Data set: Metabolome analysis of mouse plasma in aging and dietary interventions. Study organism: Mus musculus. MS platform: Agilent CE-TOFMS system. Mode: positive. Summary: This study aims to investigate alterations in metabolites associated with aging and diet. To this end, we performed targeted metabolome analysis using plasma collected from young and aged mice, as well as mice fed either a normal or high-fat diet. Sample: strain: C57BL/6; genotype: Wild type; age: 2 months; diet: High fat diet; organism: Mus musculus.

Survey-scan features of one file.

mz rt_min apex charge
165.015 38.08 2.7e3 -
197.224 38.08 2.2e3 -
75.049 38.09 3.5e3 -
67.436 38.09 2.3e3 -
195.028 38.12 2.2e3 -
153.031 38.13 6.0e3 -
297.245 38.13 2.8e3 -
182.033 38.14 3.1e3 -
137.039 38.14 2.4e3 -
116.996 38.19 5.4e3 -
84.959 38.19 2.4e3 -
67.522 38.19 2.2e3 -
87.081 38.20 2.8e3 -
182.038 38.20 2.7e3 -
195.032 38.20 2.2e3 -
64.980 38.21 2.8e3 -
164.985 38.21 2.2e3 -
75.080 38.22 6.1e3 -
129.029 38.22 5.6e3 -
449.289 38.22 3.1e3 1
385.299 38.23 2.2e3 1
107.069 38.24 4.0e3 -
125.039 38.24 2.6e3 -
75.046 38.25 3.6e3 -
66.889 38.27 3.6e3 -
66.917 38.27 3.3e3 -
93.024 38.28 6.6e3 -
135.027 38.28 3.2e3 -
153.035 38.29 5.7e3 -
66.578 38.29 4.9e3 -
64.017 38.29 3.1e3 -
66.230 38.32 8.3e3 -
122.059 38.34 2.6e3 -
68.076 38.39 2.7e3 -
251.073 38.39 2.6e3 -
67.555 38.40 2.2e3 -
103.039 38.41 2.2e3 -
66.024 38.43 8.7e3 -
153.031 38.43 6.5e3 -
125.034 38.43 3.8e3 -
66.983 38.45 3.3e3 -
66.950 38.47 3.2e3 -
68.998 38.48 5.5e3 -
83.149 38.48 2.6e3 -
75.049 38.49 2.9e3 -
429.320 38.49 2.4e3 -
129.033 38.50 5.6e3 -
251.080 38.50 2.6e3 -
67.455 38.50 2.5e3 -
377.330 38.51 3.0e3 -
67.380 38.51 2.7e3 -
297.239 38.53 3.1e3 -
153.035 38.54 5.9e3 -
66.912 38.55 3.5e3 -
97.211 38.55 2.7e3 -
84.959 38.55 2.4e3 -
66.230 38.57 8.6e3 -
87.080 38.57 2.7e3 -
457.352 38.58 3.1e3 -
267.228 38.58 2.4e3 -
425.219 38.60 6.6e3 -
107.072 38.60 3.9e3 -
377.323 38.62 2.9e3 -
66.832 38.64 3.6e3 -
66.446 38.67 5.7e3 -
125.039 38.69 2.8e3 -
51.106 38.69 2.4e3 -
164.985 38.71 2.4e3 -
69.000 38.72 4.9e3 -
135.027 38.72 3.1e3 -
67.370 38.72 2.4e3 -
68.023 38.73 4.0e3 -
182.033 38.73 3.2e3 -
425.213 38.74 6.4e3 -
197.229 38.74 2.5e3 -
84.962 38.77 3.1e3 -
267.234 38.77 2.7e3 -
116.996 38.78 5.4e3 -
195.027 38.78 2.3e3 -
161.055 38.79 2.4e3 -
67.512 38.80 2.3e3 -
129.033 38.81 6.0e3 -
267.228 38.81 2.6e3 -
66.936 38.82 3.3e3 -
64.905 38.82 2.2e3 -
457.344 38.84 3.2e3 -
457.290 38.84 3.1e3 -
67.242 38.84 3.0e3 -
51.105 38.84 2.3e3 -
165.063 38.85 5.8e3 -
66.493 38.87 5.2e3 -
162.996 38.87 4.5e3 -
66.997 38.87 3.4e3 -
116.986 38.88 4.9e3 -
66.804 38.88 3.7e3 -
165.014 38.88 2.2e3 -
425.219 38.89 6.4e3 -
68.997 38.90 5.5e3 -
67.025 38.90 3.3e3 -
64.980 38.90 2.7e3 -
